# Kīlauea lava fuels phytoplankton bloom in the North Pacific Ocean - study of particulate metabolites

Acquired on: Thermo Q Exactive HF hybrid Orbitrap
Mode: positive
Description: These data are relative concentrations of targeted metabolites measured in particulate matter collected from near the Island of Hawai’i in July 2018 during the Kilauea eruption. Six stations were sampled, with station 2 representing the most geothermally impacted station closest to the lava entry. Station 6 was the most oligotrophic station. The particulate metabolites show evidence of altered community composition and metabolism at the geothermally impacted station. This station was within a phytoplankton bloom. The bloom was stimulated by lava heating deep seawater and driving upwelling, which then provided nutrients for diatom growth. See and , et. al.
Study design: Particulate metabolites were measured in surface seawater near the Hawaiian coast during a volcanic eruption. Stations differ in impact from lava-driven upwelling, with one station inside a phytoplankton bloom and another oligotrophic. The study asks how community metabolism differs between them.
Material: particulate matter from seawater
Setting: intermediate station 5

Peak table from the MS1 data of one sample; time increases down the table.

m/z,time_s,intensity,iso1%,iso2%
157.122,53,1.1e5,-,-
179.981,53,1.0e5,-,-
200.972,53,1.0e5,-,-
108.081,53,8.3e4,-,-
146.961,53,7.6e4,-,-
469.209,53,9.1e5,32,-
458.218,53,8.7e5,34,-
172.133,53,6.9e5,-,-
405.179,53,4.8e5,-,-
394.188,53,4.8e5,-,-
348.070,53,4.7e5,-,-
102.971,53,4.6e5,-,-
211.058,53,3.3e5,-,-
168.565,53,3.2e5,-,-
260.197,53,2.6e5,-,-
480.201,53,2.5e5,-,-
105.004,53,2.3e5,-,-
161.063,53,2.3e5,-,-
370.053,53,2.1e5,-,-
183.154,53,2.0e5,-,-
125.060,53,1.4e5,-,-
197.992,53,1.4e5,-,-
365.301,53,1.3e5,-,-
111.044,53,1.2e5,-,-
130.050,53,9.0e5,-,-
522.247,53,7.2e5,45,-
533.239,53,6.5e5,47,-
204.079,53,5.9e5,-,-
202.107,53,5.4e5,-,-
182.118,53,5.3e5,-,-
196.144,53,5.3e5,-,-
184.133,53,4.5e5,-,-
597.268,53,3.2e5,57,-
173.100,53,2.7e5,-,-
158.154,53,2.5e5,-,-
373.098,53,2.5e5,-,-
210.124,53,2.0e5,-,-
362.229,53,1.9e5,-,-
212.128,53,1.8e5,-,-
192.079,53,1.8e5,-,-
151.937,53,8.7e4,-,-
317.134,53,8.1e4,-,-
351.116,54,8.0e5,-,-
183.076,54,6.7e5,-,-
101.060,54,3.7e5,-,-
586.277,54,3.6e5,54,-
163.079,54,2.5e5,-,-
126.066,54,2.1e5,-,-
406.153,54,1.8e5,-,-
402.162,54,1.7e5,-,-
258.145,54,1.5e5,-,-
229.155,54,1.3e5,-,-
180.136,54,1.3e5,-,-
213.123,54,1.3e5,-,-
110.060,54,1.1e5,-,-
354.947,54,1.0e5,-,-
304.922,54,1.0e5,-,-
241.029,54,8.7e4,-,-
181.083,54,6.2e4,-,-
270.181,54,7.6e5,-,-
221.084,54,6.8e5,-,-
127.033,54,3.0e5,-,-
137.059,54,2.9e5,-,-
250.600,54,2.8e5,-,-
179.016,54,2.6e5,-,-
116.053,54,2.2e5,-,-
224.982,54,1.9e5,-,-
330.936,54,1.7e5,-,-
650.306,54,1.6e5,54,-
661.297,54,1.6e5,-,-
228.993,54,1.5e5,-,-
232.980,54,1.4e5,-,-
114.045,54,1.4e5,-,-
159.065,54,1.3e5,-,-
122.033,54,1.2e5,-,-
248.960,54,1.1e5,-,-
119.036,54,1.1e5,-,-
327.986,54,1.0e5,-,-
231.026,54,1.0e5,-,-
220.997,54,1.0e5,-,-
304.970,54,9.6e4,-,-
262.943,54,9.6e4,-,-
246.145,54,8.6e4,-,-
169.122,54,8.2e4,-,-
140.534,54,7.5e4,-,-
121.101,54,6.7e4,-,-
186.055,54,9.1e5,10,11
232.060,54,8.4e5,9,-
209.044,54,6.6e5,-,-
191.034,54,6.2e5,-,-
308.954,54,4.0e5,-,-
243.059,54,3.9e5,-,-
246.963,54,3.8e5,-,-
244.014,54,3.6e5,-,-
120.024,54,3.6e5,-,-
162.998,54,3.4e5,-,-
306.004,54,2.9e5,-,-
184.980,54,2.7e5,-,-
267.080,54,2.6e5,-,-
204.159,54,2.5e5,-,-
